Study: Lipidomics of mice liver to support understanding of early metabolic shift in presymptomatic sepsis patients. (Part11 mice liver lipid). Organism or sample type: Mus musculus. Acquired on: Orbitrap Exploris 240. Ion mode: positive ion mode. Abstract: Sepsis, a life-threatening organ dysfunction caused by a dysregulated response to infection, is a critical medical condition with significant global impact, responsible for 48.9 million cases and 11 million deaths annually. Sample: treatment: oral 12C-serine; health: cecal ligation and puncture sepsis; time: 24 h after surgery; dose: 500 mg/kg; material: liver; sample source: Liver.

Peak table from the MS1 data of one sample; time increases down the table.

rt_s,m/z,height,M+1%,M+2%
515,740.522,1.5e6,47,-
515,790.535,3.6e5,-,-
515,732.551,1.9e5,-,-
516,779.615,2.6e5,58,-
519,282.905,3.1e5,-,-
519,834.601,1.4e6,53,-
519,788.520,2.8e5,47,-
519,954.154,2.0e5,95,71
522,754.539,2.9e5,52,-
522,700.234,2.9e5,64,-
525,711.566,1.9e5,48,-
526,794.566,2.9e5,52,-
530,906.606,2.2e5,50,23
531,288.922,2.7e5,-,-
532,711.496,1.4e5,-,-
532,704.519,1.4e5,-,-
532,706.540,2.0e5,52,-
534,674.573,5.3e5,48,13
534,660.557,1.2e6,43,13
534,655.458,2.7e5,35,-
535,1105.170,2.8e5,-,-
535,688.587,2.1e5,37,-
535,657.528,2.0e5,-,-
535,747.512,1.8e5,-,-
535,615.497,1.4e5,-,-
536,1107.169,2.0e5,-,-
536,654.458,8.9e5,-,-
536,661.481,4.0e5,48,-
536,677.455,3.9e5,54,-
537,656.525,4.3e5,-,-
537,746.509,3.8e5,-,-
537,684.557,2.4e5,48,-
538,1108.167,1.4e5,-,-
538,820.622,3.4e5,63,-
538,1106.170,2.5e5,-,-
538,908.522,1.9e5,-,-
538,921.563,1.7e5,-,-
539,834.683,8.9e5,45,-
539,1104.170,3.1e5,-,-
539,839.619,1.9e5,-,-
539,922.574,1.6e5,-,-
539,762.475,1.4e5,-,-
540,834.735,3.9e5,-,-
540,753.587,2.4e5,-,-
540,208.653,2.3e5,-,-
540,834.437,2.3e5,57,-
540,891.210,2.0e5,81,83
540,878.639,1.8e5,-,-
540,924.572,7.0e5,54,-
540,857.082,3.1e5,-,-
540,914.541,3.0e5,58,81
540,832.581,2.9e5,83,-
540,976.524,2.0e5,91,-
540,970.513,1.4e5,-,-
540,907.689,1.4e5,-,-
541,745.593,1.1e6,28,-
541,990.563,5.2e5,55,47
541,892.652,3.3e5,71,-
541,954.550,2.9e5,53,-
541,941.559,2.8e5,-,-
541,845.590,2.3e5,77,-
541,1019.560,2.1e5,-,-
541,739.887,1.4e5,-,-
541,208.647,1.4e5,-,-
541,890.082,1.3e5,-,-
542,918.554,9.4e5,55,20
542,436.777,5.2e5,60,-
542,986.541,4.1e5,79,-
542,730.538,3.8e5,-,-
542,853.572,3.6e5,78,-
542,927.254,2.0e5,85,52
542,501.756,2.0e5,-,-
542,902.575,1.9e5,69,-
542,935.539,1.6e5,-,-
542,887.569,1.6e5,135,-
542,811.104,1.5e5,-,-
542,983.311,1.4e5,-,-
542,733.550,1.3e5,-,-
542,387.214,1.3e5,-,-
542,203.086,4.1e5,-,-
542,1054.528,1.5e5,-,-
542,1047.203,1.4e5,-,-
542,718.339,1.4e5,-,-
543,751.547,8.2e5,-,-
543,1018.556,3.3e5,-,-
543,776.520,2.8e5,39,-
543,793.556,2.8e5,-,-
543,1045.205,2.7e5,-,-
543,1048.511,2.0e5,-,-
543,1044.503,1.4e5,-,-
543,955.283,1.3e5,80,-
544,731.541,2.4e5,-,-
544,405.786,2.0e5,-,-
545,792.553,5.7e5,-,-
545,772.527,4.1e5,58,-
545,752.553,2.5e5,34,-
545,1044.203,2.0e5,-,-
545,818.523,2.4e5,-,-
545,790.536,2.1e5,-,-
545,757.620,1.8e5,-,-
